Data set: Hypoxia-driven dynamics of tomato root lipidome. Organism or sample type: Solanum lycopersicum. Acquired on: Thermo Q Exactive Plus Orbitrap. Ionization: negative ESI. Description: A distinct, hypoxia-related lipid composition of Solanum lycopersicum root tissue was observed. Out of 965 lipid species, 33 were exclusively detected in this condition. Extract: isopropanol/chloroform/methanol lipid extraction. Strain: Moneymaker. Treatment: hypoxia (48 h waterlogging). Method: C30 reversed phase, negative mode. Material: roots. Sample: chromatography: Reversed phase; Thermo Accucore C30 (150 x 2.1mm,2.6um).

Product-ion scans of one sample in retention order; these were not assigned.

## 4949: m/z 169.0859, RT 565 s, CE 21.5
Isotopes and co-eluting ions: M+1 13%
70.0806 48
70.0849 18
71.0489 11
125.0958 100
169.0857 39

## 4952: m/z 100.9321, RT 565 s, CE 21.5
57.0330 2
69.0690 17
69.0733 15
100.9321 100

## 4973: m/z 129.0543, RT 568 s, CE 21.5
85.0278 100
99.8848 39
99.9690 41
101.0228 56

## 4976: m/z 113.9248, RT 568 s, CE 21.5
68.9942 100
69.9975 90
73.0775 5
73.9374 4
75.9154 4
77.8910 3
97.9298 10
113.9247 100

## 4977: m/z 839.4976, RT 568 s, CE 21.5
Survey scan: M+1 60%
68.8918 2
247.8017 2
605.1568 2
654.7899 2
821.4240 3
839.5001 100

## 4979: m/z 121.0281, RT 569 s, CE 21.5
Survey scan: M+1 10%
70.8147 9
70.8189 3
91.7478 2
94.0279 2
121.0281 100

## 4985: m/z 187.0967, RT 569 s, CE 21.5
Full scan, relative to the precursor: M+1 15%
59.0123 3
84.0002 3
95.0886 3
125.0959 51
142.8967 8
143.8970 8
158.8919 13
159.8929 14
162.0794 3
162.8354 3
187.0969 100

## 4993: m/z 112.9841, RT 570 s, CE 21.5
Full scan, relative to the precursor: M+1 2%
59.0486 1
68.9942 100
112.9841 10

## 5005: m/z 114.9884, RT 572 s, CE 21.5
55.9697 4
68.9942 43
70.0421 5
80.0942 5
97.9297 10
99.9242 100

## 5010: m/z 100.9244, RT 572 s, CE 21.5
71.0363 3
91.0242 3
100.9245 100

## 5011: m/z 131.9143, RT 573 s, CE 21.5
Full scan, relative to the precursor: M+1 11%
56.9542 2
69.0026 68
99.9243 12
100.9323 8
115.9193 100
127.1183 2

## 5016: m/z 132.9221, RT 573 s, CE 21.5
70.9201 1
70.9243 3
100.9321 7
115.9193 100
116.9195 5
132.9220 20

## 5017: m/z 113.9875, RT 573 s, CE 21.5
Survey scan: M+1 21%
68.9942 100
69.9976 95
97.9298 13
113.9876 20

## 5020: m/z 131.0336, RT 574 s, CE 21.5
52.9076 7
57.0539 8
85.0642 17
87.0436 20
99.9243 41
113.9248 100
131.0339 12

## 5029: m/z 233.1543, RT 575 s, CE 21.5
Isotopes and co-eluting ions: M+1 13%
51.0633 2
70.9068 10
83.0488 2
159.0654 2
188.9424 4
233.1543 100

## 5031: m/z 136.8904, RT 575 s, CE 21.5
93.0329 5
112.9493 1
136.8904 100

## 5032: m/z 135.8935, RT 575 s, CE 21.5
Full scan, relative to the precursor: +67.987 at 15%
70.9980 23
81.8801 4
93.0328 4
135.8934 100

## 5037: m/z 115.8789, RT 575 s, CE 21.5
97.9300 5
99.9243 100
115.8790 6

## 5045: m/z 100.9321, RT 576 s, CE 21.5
69.0711 10
83.9291 1
100.9320 100

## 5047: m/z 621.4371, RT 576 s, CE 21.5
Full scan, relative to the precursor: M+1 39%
59.0122 21
89.0228 71
101.0228 54
113.0229 25
119.0336 50
137.0732 17
161.0448 19
179.0547 19
215.2551 17
292.2030 18
294.9569 16
575.4329 30
603.4613 97
621.4302 100

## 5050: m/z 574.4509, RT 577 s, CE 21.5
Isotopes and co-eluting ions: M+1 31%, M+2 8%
63.8258 1
63.8295 5
70.3102 3
70.3143 1
280.1957 1
391.2004 1
574.4511 100

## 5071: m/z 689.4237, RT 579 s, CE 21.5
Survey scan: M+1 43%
68.9895 15
68.9941 24
112.9842 100
255.2343 1
643.2815 9

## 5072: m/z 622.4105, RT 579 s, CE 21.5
59.0122 4
71.0122 5
89.0229 8
101.0228 4
113.0229 3
119.0337 5
152.9944 2
161.0443 2
179.0551 3
268.0583 2
353.3422 39
576.3658 4
604.4626 5
622.4083 100

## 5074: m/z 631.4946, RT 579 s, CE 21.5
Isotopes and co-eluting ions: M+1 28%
97.8790 1
134.9491 1
182.0820 1
279.2330 1
280.2358 1
283.8806 1
587.5062 3
603.3901 1
631.4930 100

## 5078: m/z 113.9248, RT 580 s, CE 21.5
63.0838 1
68.9942 17
69.9975 12
80.0322 1
97.9297 12
113.9248 100

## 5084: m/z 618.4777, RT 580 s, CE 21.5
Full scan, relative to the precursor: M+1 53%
55.9982 1
71.0651 2
116.0281 1
120.0132 1
353.3423 1
521.3448 1
550.3868 4
618.4785 100

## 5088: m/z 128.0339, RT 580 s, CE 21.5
54.5486 4
57.8409 4
61.6918 4
64.2052 4
97.2690 9
99.9244 7
101.6946 4
128.0341 100

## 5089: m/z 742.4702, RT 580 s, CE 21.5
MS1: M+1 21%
152.9950 21
241.2170 24
269.2484 17
277.2173 33
278.2211 21
279.2323 52
280.2362 69
281.2389 53
282.2421 27
293.2125 50
377.2097 56
395.2202 21
413.2103 19
655.4341 100

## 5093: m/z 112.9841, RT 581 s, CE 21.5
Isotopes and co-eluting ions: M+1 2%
59.0486 1
68.9942 100
70.5813 1
112.9841 10

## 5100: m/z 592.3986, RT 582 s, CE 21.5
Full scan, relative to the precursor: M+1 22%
69.0040 19
101.0424 1
152.9944 2
224.0324 5
313.8856 1
367.3578 33
367.4054 1
495.3021 1
507.8058 1
592.3981 100

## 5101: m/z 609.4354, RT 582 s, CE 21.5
58.0390 2
58.0422 4
71.0366 2
78.9575 4
152.9946 35
153.9983 4
171.0062 1
521.3610 12
522.3643 100
549.3544 2

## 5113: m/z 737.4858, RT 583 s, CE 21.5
69.0433 18
82.0539 2
82.0594 4
152.9945 7
162.8919 3
277.2172 25
278.2206 34
279.2325 100
280.2271 8
413.2086 2
458.2669 5
476.2737 4
691.4349 3
737.4860 22

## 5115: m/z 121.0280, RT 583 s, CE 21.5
71.0648 7
71.0688 4
121.0281 100

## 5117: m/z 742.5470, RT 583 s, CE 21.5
113.0229 10
152.9946 4
241.2173 4
269.2490 8
275.2016 5
277.2171 5
279.2325 7
280.2363 9
281.2393 7
282.2432 4
293.2123 25
377.2095 10
655.4335 16
742.5533 100

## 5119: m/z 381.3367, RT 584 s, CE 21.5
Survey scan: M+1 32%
110.9710 1
381.3373 100

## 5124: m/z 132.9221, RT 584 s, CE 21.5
100.9322 9
115.9193 100
116.9193 4
132.9221 21

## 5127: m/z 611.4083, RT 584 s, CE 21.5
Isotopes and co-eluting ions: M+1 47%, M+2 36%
50.9595 3
67.9365 7
151.0388 4
169.0494 6
223.0599 3
241.0726 3
255.8437 3
303.2401 4
379.8205 3
475.3777 3
491.3746 17
524.3693 10
547.4012 4
611.4154 100

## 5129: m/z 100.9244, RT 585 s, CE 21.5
70.9236 5
70.9277 3
100.9246 100

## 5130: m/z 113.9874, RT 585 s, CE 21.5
54.0723 4
57.9077 4
68.9942 100
69.9976 87
89.9844 4
97.9297 60
113.9876 14

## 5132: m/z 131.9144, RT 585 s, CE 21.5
99.9243 6
100.9321 6
115.9193 100

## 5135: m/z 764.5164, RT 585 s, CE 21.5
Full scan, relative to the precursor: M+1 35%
59.0123 5
68.9715 46
68.9758 25
71.0124 3
89.0229 12
101.0230 5
119.0338 7
179.0551 13
277.2170 34
278.2209 11
279.2325 35
438.3950 21
538.4471 6
718.5112 100

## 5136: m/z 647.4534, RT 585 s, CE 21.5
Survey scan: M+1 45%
57.0448 11
116.1088 12
153.8701 13
187.0957 22
219.2101 12
332.7470 12
346.2647 14
573.0893 13
647.4618 100

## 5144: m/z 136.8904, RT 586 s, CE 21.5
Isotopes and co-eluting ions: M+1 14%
63.0042 1
75.9268 1
76.1086 1
93.0330 7
93.0394 1
93.0442 7
108.8983 1
136.8905 100

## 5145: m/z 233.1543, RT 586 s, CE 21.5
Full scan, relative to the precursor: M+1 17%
69.0370 1
80.0257 1
83.0487 2
115.0020 1
116.9190 1
160.8896 1
188.9420 2
200.9017 1
233.1543 100

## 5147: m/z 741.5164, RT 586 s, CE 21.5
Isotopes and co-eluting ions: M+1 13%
152.9946 35
251.1999 8
253.2169 34
255.2328 46
275.2015 92
277.2171 97
278.2203 15
279.2326 66
280.2362 100
281.2392 52
282.2420 21
283.2279 17
284.2310 8
389.2079 8

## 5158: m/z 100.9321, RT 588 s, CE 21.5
69.0724 8
83.9290 1
100.9321 100

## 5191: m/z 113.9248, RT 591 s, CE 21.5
54.0659 2
68.9942 45
69.9976 42
97.9298 8
113.9248 100

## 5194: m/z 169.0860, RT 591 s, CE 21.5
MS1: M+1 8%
70.9440 35
73.0075 5
125.0957 100
166.8493 5
169.0858 24

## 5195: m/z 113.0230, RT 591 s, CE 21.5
59.0487 1
68.9942 100

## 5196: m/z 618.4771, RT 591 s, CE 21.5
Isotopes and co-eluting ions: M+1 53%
56.4525 2
68.7214 6
69.2156 38
92.7242 2
97.2649 2
122.4127 2
237.8085 2
334.4760 2
548.8132 2
618.4769 100

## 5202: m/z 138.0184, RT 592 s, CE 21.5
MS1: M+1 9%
81.0869 6
93.9835 6
109.0920 6
122.8430 7
138.0183 100

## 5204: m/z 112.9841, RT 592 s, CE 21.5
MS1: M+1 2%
59.0486 1
68.9942 100
112.9842 10

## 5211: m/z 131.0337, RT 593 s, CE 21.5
85.0643 11
87.0435 39
99.9241 54
113.9248 100
131.0334 26

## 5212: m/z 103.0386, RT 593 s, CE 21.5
57.0331 100
59.0484 28
100.9242 35
103.0384 41

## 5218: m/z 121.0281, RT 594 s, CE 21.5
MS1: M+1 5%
51.0639 2
67.9982 2
121.0281 100

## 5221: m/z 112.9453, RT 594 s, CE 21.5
68.9942 100
69.3906 4

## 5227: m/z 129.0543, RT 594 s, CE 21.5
57.2933 28
64.9257 32
71.2042 50
71.2100 100
71.2135 76
75.3899 27
85.0280 46
90.3685 32
101.7572 31
110.6696 34
123.3107 32
127.4186 31
129.0542 59

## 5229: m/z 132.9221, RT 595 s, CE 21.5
100.9320 6
115.9193 100
116.9195 5
132.9221 21

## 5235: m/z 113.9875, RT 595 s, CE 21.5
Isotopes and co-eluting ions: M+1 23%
60.0213 3
68.9942 100
69.9976 77
97.9298 12
113.9874 21

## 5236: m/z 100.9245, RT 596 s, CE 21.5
89.0307 2
100.9245 100

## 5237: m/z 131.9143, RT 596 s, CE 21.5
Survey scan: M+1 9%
52.0374 1
99.9243 12
100.9323 5
115.9193 100

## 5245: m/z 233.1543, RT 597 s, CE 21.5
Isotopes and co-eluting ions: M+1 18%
70.9077 8
83.0483 2
104.1102 2
122.0245 1
136.1413 2
200.7693 2
233.1541 100

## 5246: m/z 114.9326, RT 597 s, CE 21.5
50.0311 2
68.9942 25
97.9299 11
99.9242 61
114.9326 100

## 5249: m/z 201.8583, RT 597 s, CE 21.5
99.9243 4
201.8586 100

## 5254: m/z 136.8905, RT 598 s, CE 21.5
93.0329 13
93.0439 4
136.8904 100

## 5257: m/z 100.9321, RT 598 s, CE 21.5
99.9243 34
100.9245 40
100.9321 100
101.0228 1

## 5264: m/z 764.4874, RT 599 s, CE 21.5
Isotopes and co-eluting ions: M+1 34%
84.9453 5
277.2170 84
279.2325 84
394.4615 4
413.2035 5
562.1082 4
718.5078 20
764.4886 100

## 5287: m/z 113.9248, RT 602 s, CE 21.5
68.9942 75
69.9975 60
86.8689 2
95.8789 2
97.9297 8
113.9248 100

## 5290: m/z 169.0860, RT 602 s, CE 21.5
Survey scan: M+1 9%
71.0486 13
112.0545 6
117.0218 6
125.0957 100
131.8307 6
134.8945 6
150.9284 8
169.0859 35

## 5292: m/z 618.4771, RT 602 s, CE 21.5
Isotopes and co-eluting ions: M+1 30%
70.9435 7
70.9476 3
106.9861 1
119.1513 1
210.8251 1
223.7738 1
229.7384 1
439.0587 1
618.4771 100

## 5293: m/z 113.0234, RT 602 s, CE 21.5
68.9942 100
69.9033 1

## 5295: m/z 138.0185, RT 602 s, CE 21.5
52.9903 7
64.9417 5
128.0848 6
138.0184 100

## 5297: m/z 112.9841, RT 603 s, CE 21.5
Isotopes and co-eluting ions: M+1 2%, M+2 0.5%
68.9942 100
112.9841 10

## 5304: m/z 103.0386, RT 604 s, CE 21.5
57.0330 100
57.0356 18
99.9244 13
100.9245 38
103.0385 36

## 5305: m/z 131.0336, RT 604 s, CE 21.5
85.0642 12
87.0437 40
96.0599 9
99.9241 46
113.9247 100
131.0339 21

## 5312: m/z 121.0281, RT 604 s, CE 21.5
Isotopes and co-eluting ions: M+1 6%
53.3402 2
58.1343 2
63.5548 2
70.6564 6
70.6608 7
74.5643 2
94.0280 2
95.3799 2
115.4862 2
121.0281 100

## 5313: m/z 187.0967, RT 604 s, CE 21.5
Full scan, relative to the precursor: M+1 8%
70.9420 12
70.9462 6
98.9370 4
99.9246 3
113.9249 8
114.0284 3
115.9194 4
125.0956 40
142.8970 8
142.9270 3
143.8974 11
158.8920 9
159.8924 14
187.0967 100

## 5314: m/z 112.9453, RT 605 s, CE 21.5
68.9942 100

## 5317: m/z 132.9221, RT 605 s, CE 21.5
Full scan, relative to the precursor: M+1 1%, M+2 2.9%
71.0651 2
100.9321 7
115.9193 100
116.9195 5
116.9270 1
132.9221 21

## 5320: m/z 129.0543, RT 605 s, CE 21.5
80.0346 62
85.0278 100
89.9898 52

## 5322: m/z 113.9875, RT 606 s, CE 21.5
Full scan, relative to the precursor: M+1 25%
68.9942 100
69.9084 7
69.9126 25
69.9975 84
82.9850 3
97.9298 11
113.9874 18

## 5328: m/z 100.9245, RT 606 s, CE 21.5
72.9406 2
84.8686 2
100.9246 100

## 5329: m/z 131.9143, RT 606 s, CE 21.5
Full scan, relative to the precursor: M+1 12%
96.1251 2
99.9242 11
100.9320 5
107.0903 2
115.9193 100

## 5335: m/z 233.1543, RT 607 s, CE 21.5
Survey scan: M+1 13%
185.1490 2
189.8169 1
219.8853 1
233.1543 100

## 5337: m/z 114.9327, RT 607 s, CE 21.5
68.9942 35
76.1028 3
97.9297 10
99.9242 78
114.9326 100

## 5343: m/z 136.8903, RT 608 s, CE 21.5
93.0329 14
93.0439 7
123.9808 5
136.8904 100

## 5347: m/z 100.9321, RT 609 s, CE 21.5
99.9243 32
100.9245 36
100.9321 100
100.9681 1

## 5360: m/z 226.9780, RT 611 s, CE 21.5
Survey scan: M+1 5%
68.9942 7
112.9841 100
123.0445 1
158.9748 1
173.8543 1
194.0702 1
218.9196 1

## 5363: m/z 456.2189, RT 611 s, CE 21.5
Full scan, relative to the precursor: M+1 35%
71.0311 54
99.9242 67
100.9321 22
109.0470 9
113.8856 9
115.9192 39
116.8441 9
118.8485 9
120.0019 9
144.9225 44
200.2532 10
262.8653 11
411.2208 100

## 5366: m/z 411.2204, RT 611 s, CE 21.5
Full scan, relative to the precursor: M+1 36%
58.9976 2
68.0468 1
82.9113 2
116.9272 5
171.9811 2
252.7138 2
293.0100 2
373.9243 2
411.2206 100

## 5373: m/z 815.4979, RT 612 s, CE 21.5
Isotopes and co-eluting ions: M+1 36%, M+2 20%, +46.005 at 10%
114.9683 2
117.9361 2
154.0160 2
177.8031 3
219.2034 3
219.2212 3
282.2377 2
641.5253 2
815.4985 100
